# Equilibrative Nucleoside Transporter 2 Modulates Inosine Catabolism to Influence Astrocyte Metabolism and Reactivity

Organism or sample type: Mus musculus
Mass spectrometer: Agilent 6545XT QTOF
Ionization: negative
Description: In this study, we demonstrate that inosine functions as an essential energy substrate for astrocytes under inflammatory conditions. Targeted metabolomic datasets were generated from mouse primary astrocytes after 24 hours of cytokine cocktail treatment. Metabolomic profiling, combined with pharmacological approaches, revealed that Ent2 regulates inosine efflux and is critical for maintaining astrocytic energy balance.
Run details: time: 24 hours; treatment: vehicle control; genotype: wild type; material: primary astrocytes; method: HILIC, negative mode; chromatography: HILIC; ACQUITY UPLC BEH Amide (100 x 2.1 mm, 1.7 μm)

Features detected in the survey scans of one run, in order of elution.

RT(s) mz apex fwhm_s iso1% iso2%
191 187.1 3.7e2 3 - -
191 175.0 3.0e2 6 - -
192 136.9 3.5e2 6 - -
195 197.0 3.4e2 9 - -
199 644.8 3.9e2 3 - -
201 854.7 3.6e2 2 - -
201 903.7 2.9e2 3 - -
204 1011.8 2.4e2 4 - -
204 885.8 3.0e2 7 - -
205 1274.7 3.5e2 13 - -
205 1177.7 2.6e2 5 - -
206 1010.8 3.8e2 7 - -
208 1256.7 2.8e2 2 - -
209 1206.7 3.2e2 12 - -
211 847.8 2.8e2 3 - -
212 1332.7 3.5e2 10 - -
215 1140.8 3.5e2 11 - -
215 1255.7 3.3e2 5 101 -
215 749.8 2.5e2 3 - -
215 1286.7 2.5e2 5 - -
218 1335.7 3.2e2 12 - -
218 1087.8 2.4e2 4 - -
218 1236.2 3.1e2 9 - -
219 1139.8 3.8e2 11 - -
223 1220.8 2.8e2 2 - -
224 1120.8 3.2e2 2 - -
226 928.9 3.6e2 3 - -
227 127.0 3.6e2 5 - -
228 1239.0 3.7e2 2 - -
228 1010.0 3.4e2 2 - -
231 458.9 3.6e2 4 - -
231 541.0 3.3e2 2 - -
231 516.9 3.2e2 2 - -
232 159.0 3.5e2 7 - -
232 638.9 3.1e2 3 - -
234 156.0 3.5e2 2 - -
235 115.0 3.3e2 2 - -
235 201.0 2.9e2 5 - -
240 154.9 3.2e2 2 - -
246 154.9 3.1e2 6 - -
246 173.0 3.0e2 6 - -
247 236.9 3.2e2 6 - -
248 146.0 3.5e2 5 - -
248 168.0 3.5e2 3 - -
248 161.0 3.3e2 2 - -
255 114.0 3.8e2 2 - -
257 220.9 3.2e2 18 - -
258 236.9 2.7e2 4 - -
262 154.1 2.7e2 4 - -
269 443.1 3.3e2 2 - -
273 74.0 3.5e2 2 - -
278 114.0 3.1e2 3 - -
282 154.1 3.8e2 3 - -
283 255.2 3.0e2 3 - -
300 217.0 3.6e2 26 - -
309 440.1 3.5e2 2 - -
312 255.2 2.8e2 2 - -
320 78.0 2.9e2 4 - -
327 181.0 3.0e2 5 - -
328 259.0 3.8e2 2 - -
333 265.0 3.3e2 2 - -
336 338.1 3.9e2 2 - -
337 73.0 3.6e2 2 - -
337 334.9 2.9e2 3 - -
338 362.0 3.2e2 2 - -
340 173.0 2.6e2 2 - -
343 280.0 3.7e2 4 - -
344 123.0 3.2e2 4 - -
345 88.0 3.3e2 11 - -
350 435.1 3.1e2 3 - -
351 165.0 3.4e2 5 - -
353 158.9 3.9e2 4 - -
353 641.9 2.9e2 5 - -
354 173.0 3.4e2 13 - -
355 201.0 2.9e2 4 - -
359 337.0 3.7e2 7 - -
359 234.0 3.3e2 2 - -
360 294.0 3.6e2 9 - -
361 265.1 3.0e2 7 - -
361 112.0 3.0e2 8 - -
363 176.9 3.7e2 9 - -
365 131.1 3.4e2 4 - -
370 123.9 3.7e2 9 - -
376 62.0 3.1e2 2 - -
378 192.0 2.7e2 7 - -
380 535.6 3.4e2 3 - -
380 164.0 2.9e2 7 - -
381 217.0 3.0e2 3 - -
384 155.9 3.4e2 8 - -
387 164.0 3.3e2 4 - -
390 189.0 2.7e2 5 - -
392 62.0 3.1e2 4 - -
401 80.9 3.4e2 4 - -
401 217.0 2.6e2 4 - -
416 157.0 2.8e2 4 - -
426 167.0 3.1e2 12 - -
426 129.0 2.7e2 4 - -
428 189.0 3.2e2 3 - -
429 435.1 3.0e2 8 - -
434 257.0 3.2e2 9 - -
438 80.9 3.6e2 47 - -
449 189.0 3.0e2 5 - -
450 259.6 3.8e2 7 - -
450 417.1 2.8e2 10 - -
450 164.0 2.4e2 3 - -
456 1240.1 3.2e2 2 - -
462 255.2 2.6e2 2 - -
464 221.0 2.8e2 8 - -
465 234.9 2.9e2 6 - -
466 416.1 2.8e2 4 - -
470 80.9 3.4e2 21 - -
473 198.0 2.9e2 6 - -
477 234.9 3.8e2 7 - -
477 258.9 3.3e2 16 - -
486 120.0 2.7e2 4 - -
487 80.9 2.9e2 4 - -
487 336.9 2.6e2 7 - -
487 62.0 3.6e2 5 - -
489 137.9 2.5e2 8 - -
489 167.0 3.4e2 2 - -
490 221.0 3.2e2 6 - -
490 234.9 2.7e2 9 - -
494 62.0 3.0e2 9 - -
495 483.7 3.5e2 7 - -
495 120.0 3.1e2 8 - -
496 483.4 3.0e2 8 - -
496 167.0 3.0e2 16 - -
497 477.7 2.7e2 5 - -
498 336.9 3.8e2 3 - -
501 80.9 3.7e2 37 - -
503 234.9 3.2e2 6 - -
507 62.0 3.7e2 5 - -
512 260.1 3.9e2 14 - -
513 483.4 3.4e2 10 - -
513 234.9 3.4e2 9 - -
514 303.5 3.8e2 40 - -
519 233.0 3.3e2 21 - -
520 62.0 3.1e2 3 - -
522 83.0 2.9e2 5 - -
522 483.4 3.9e2 14 - -
523 199.0 2.9e2 8 - -
525 478.1 3.2e2 7 - -
525 372.1 2.8e2 4 - -
526 62.0 3.6e2 6 - -
529 83.0 3.1e2 5 - -
530 116.9 3.4e2 36 - -
530 463.1 2.7e2 4 - -
532 198.0 3.0e2 14 - -
533 66.0 2.8e2 7 - -
533 80.9 3.5e2 6 - -
534 684.3 3.2e2 11 - -
537 221.0 3.6e2 9 - -
537 483.4 3.6e2 7 - -
542 252.0 3.1e2 7 - -
542 233.0 3.1e2 14 - -
544 198.0 3.1e2 7 - -
546 199.0 2.6e2 7 - -
547 80.9 3.0e2 11 - -
547 221.0 2.7e2 11 - -
548 120.0 3.7e2 7 - -
548 426.1 2.8e2 7 - -
548 372.1 2.7e2 7 - -
553 344.0 2.6e2 2 - -
554 281.1 3.2e2 10 - -
555 62.0 3.2e2 23 - -
556 120.0 3.0e2 7 - -
557 116.9 3.4e2 8 - -
557 344.0 2.6e2 2 - -
558 66.0 2.9e2 7 - -
558 372.1 2.8e2 2 - -
559 281.5 3.3e2 3 - -
559 489.7 2.4e2 5 - -
559 221.0 3.1e2 12 - -
560 484.1 2.9e2 4 - -
563 467.1 3.0e2 6 - -
564 198.0 3.2e2 5 - -
564 463.0 2.8e2 6 - -
567 544.4 3.2e2 3 - -
567 478.1 3.2e2 12 - -
567 199.0 2.9e2 12 - -
568 237.6 2.9e2 8 - -
569 120.0 3.7e2 6 - -
569 489.4 3.8e2 23 - -
569 208.0 3.3e2 6 - -
570 116.9 3.4e2 6 - -
571 62.0 3.2e2 2 - -
572 463.1 3.5e2 9 - -
573 344.0 3.6e2 42 - -
573 83.0 3.7e2 3 - -
575 544.4 3.6e2 18 - -
575 337.9 3.3e2 22 - -
575 281.1 3.1e2 5 - -
577 335.9 3.9e2 31 - -
577 62.0 3.0e2 8 - -
578 137.9 2.4e2 2 - -
579 608.1 3.2e2 4 - -
580 120.0 3.6e2 7 - -
582 208.0 3.6e2 20 - -
583 347.1 3.1e2 5 - -
583 272.1 3.0e2 18 - -
584 467.0 3.0e2 12 - -
584 544.8 2.9e2 4 - -
584 199.0 3.2e2 10 - -
585 221.0 2.6e2 3 - -
587 617.1 3.1e2 11 - -
588 66.0 3.2e2 5 - -
588 463.1 3.6e2 11 - -
588 62.0 2.8e2 10 - -
589 116.9 3.8e2 14 - -
589 80.9 2.9e2 5 - -
589 467.2 2.9e2 4 - -
590 312.1 3.5e2 5 - -
590 120.0 3.3e2 3 - -
590 468.7 3.0e2 6 - -
591 463.0 3.3e2 4 - -
593 347.1 2.8e2 3 - -
594 391.1 2.7e2 4 - -
594 434.1 2.5e2 4 - -
594 281.1 3.2e2 8 - -
595 66.0 3.0e2 6 - -
596 474.9 2.5e2 7 - -
596 467.1 3.9e2 18 - -
598 544.4 3.7e2 10 - -
598 312.1 2.7e2 2 - -
599 80.9 2.9e2 4 - -
600 617.1 3.3e2 6 - -
601 120.0 3.7e2 4 - -
601 462.6 2.5e2 5 - -
603 272.1 3.2e2 9 - -
605 116.9 3.7e2 12 - -
607 489.1 3.4e2 5 - -
607 281.1 3.1e2 7 - -
607 468.7 3.3e2 5 - -
609 550.4 2.8e2 5 - -
610 544.4 3.5e2 12 - -
612 347.1 3.1e2 15 - -
615 272.1 3.8e2 12 - -
616 550.4 2.9e2 3 - -
617 310.9 3.4e2 4 - -
618 233.0 3.4e2 7 - -
618 469.4 3.2e2 5 - -
619 490.1 2.7e2 6 - -
619 456.1 3.6e2 10 - -
619 237.6 3.0e2 11 - -
620 281.5 2.6e2 5 - -
621 373.1 3.1e2 15 - -
622 66.0 3.2e2 14 - -
622 456.0 3.6e2 5 - -
622 62.0 2.7e2 3 - -
623 550.1 3.4e2 9 - -
623 462.6 3.4e2 10 - -
623 469.4 3.1e2 3 - -
625 489.1 3.4e2 14 - -
627 382.1 2.5e2 4 - -
627 467.3 2.4e2 4 - -
628 312.1 3.5e2 7 - -
628 483.1 2.6e2 4 - -
629 469.4 3.0e2 2 - -
629 426.6 2.6e2 5 - -
631 80.9 3.3e2 13 - -
633 550.4 3.2e2 6 - -
633 456.0 2.6e2 8 - -
634 347.1 3.3e2 10 - -
634 373.1 3.3e2 3 - -
634 66.0 2.8e2 4 - -
635 281.1 3.5e2 31 - -
635 469.4 2.6e2 4 - -
636 199.0 3.6e2 27 - -
636 477.4 3.4e2 10 - -
637 111.0 3.6e2 8 - -
638 434.1 3.4e2 4 - -
638 463.0 3.4e2 2 - -
638 474.9 2.7e2 15 - -
639 456.0 3.0e2 9 - -
639 623.1 2.6e2 3 - -
641 347.1 3.1e2 4 - -
641 404.1 2.9e2 5 - -
642 312.1 3.5e2 4 - -
642 199.0 2.4e2 5 - -
642 490.1 3.4e2 4 - -
642 484.4 3.2e2 9 - -
644 373.1 2.6e2 3 - -
644 237.6 3.5e2 35 - -
644 347.1 3.3e2 6 - -
645 462.5 3.3e2 5 - -
646 550.4 3.8e2 6 - -
646 483.1 2.8e2 9 - -
647 281.1 3.5e2 2 - -
647 445.1 3.4e2 2 - -
647 469.4 3.1e2 10 - -
649 381.7 3.6e2 12 - -
649 85.0 2.8e2 17 - -
651 463.4 3.5e2 17 - -
651 550.4 3.2e2 9 - -
651 456.0 3.2e2 15 - -
651 272.1 3.0e2 3 - -
652 111.0 3.7e2 8 - -
652 251.0 3.1e2 6 - -
652 361.1 3.0e2 4 - -
653 456.3 2.8e2 4 - -
654 199.0 3.4e2 10 - -
654 474.8 2.9e2 2 - -
655 395.1 3.3e2 4 - -
658 373.1 3.1e2 9 - -
658 445.1 3.5e2 6 - -
659 434.1 3.3e2 15 - -
660 544.8 3.9e2 38 - -
660 451.5 3.8e2 2 - -
660 463.4 3.5e2 6 - -
661 347.1 3.8e2 19 - -
661 623.1 3.6e2 9 - -
661 475.0 3.1e2 6 - -
661 80.9 3.0e2 5 - -
661 426.6 2.9e2 5 - -
661 471.3 2.8e2 4 - -
662 373.1 2.9e2 11 - -
662 467.3 3.9e2 9 - -
662 312.1 3.8e2 4 - -
663 544.1 3.1e2 4 - -
664 456.0 3.7e2 5 - -
664 198.0 2.5e2 5 - -
664 251.0 3.6e2 6 - -
664 111.0 3.4e2 10 - -
665 463.4 3.6e2 5 - -
665 545.1 3.0e2 3 - -
665 456.4 3.0e2 7 - -
665 404.1 2.8e2 11 - -
666 282.7 3.4e2 7 - -
666 490.1 3.1e2 18 - -
667 460.1 3.2e2 6 - -
667 462.6 3.1e2 4 - -
668 80.9 2.7e2 8 - -
668 617.5 3.2e2 4 - -
669 545.1 2.6e2 3 - -
669 495.1 2.5e2 4 - -
671 434.1 3.2e2 6 - -
671 62.0 2.9e2 3 - -
671 474.8 3.3e2 12 - -
672 471.3 3.5e2 3 - -
673 425.6 2.9e2 6 - -
674 467.6 2.8e2 3 - -
674 617.5 2.6e2 4 - -
675 199.0 3.3e2 25 - -
675 329.1 3.3e2 4 - -
675 419.1 2.6e2 5 - -
676 434.1 3.0e2 8 - -
676 516.6 2.8e2 3 - -
677 445.1 3.4e2 7 - -
677 617.5 2.8e2 5 - -
677 608.6 2.6e2 3 - -
678 352.4 3.1e2 7 - -
679 440.6 3.3e2 15 - -
679 111.0 3.7e2 4 - -
679 316.9 3.4e2 4 - -
680 310.9 3.4e2 11 - -
680 444.9 3.2e2 3 - -
680 352.9 3.4e2 16 - -
681 318.5 2.5e2 3 - -
682 353.1 3.6e2 7 - -
682 513.1 2.6e2 5 - -
684 414.9 3.2e2 11 - -
684 418.1 2.8e2 5 - -
684 448.1 2.9e2 8 - -
684 304.0 2.8e2 3 - -
685 457.0 3.3e2 4 - -
686 419.1 3.6e2 12 - -
686 396.1 2.7e2 3 - -
687 352.4 3.7e2 11 - -
687 274.9 2.9e2 12 - -
687 471.6 3.8e2 10 - -
688 474.9 3.7e2 12 - -
688 623.4 3.3e2 5 - -
688 460.3 2.9e2 5 - -
688 434.1 3.5e2 6 - -
688 444.8 3.3e2 3 - -
688 364.1 3.0e2 4 - -
688 495.1 2.9e2 8 - -
689 616.6 3.6e2 27 - -
689 395.1 3.4e2 19 - -
689 471.9 2.8e2 7 - -
689 425.6 3.7e2 16 - -
689 726.1 2.5e2 12 - -
690 259.1 2.7e2 7 - -
691 386.0 3.1e2 4 - -
691 255.2 2.6e2 3 - -
692 454.4 3.5e2 4 - -
692 329.1 3.5e2 42 - -
692 282.7 3.6e2 6 - -
692 608.6 2.8e2 6 - -
693 396.1 3.5e2 7 - -
693 391.1 3.0e2 13 - -
694 445.1 3.6e2 18 - -
694 329.5 2.7e2 4 - -
694 345.0 3.0e2 10 - -
695 725.6 2.5e2 5 - -
696 80.9 3.6e2 5 - -
696 418.1 2.5e2 4 - -
696 517.0 2.9e2 8 - -
697 434.1 3.8e2 6 - -
698 484.7 2.8e2 5 - -
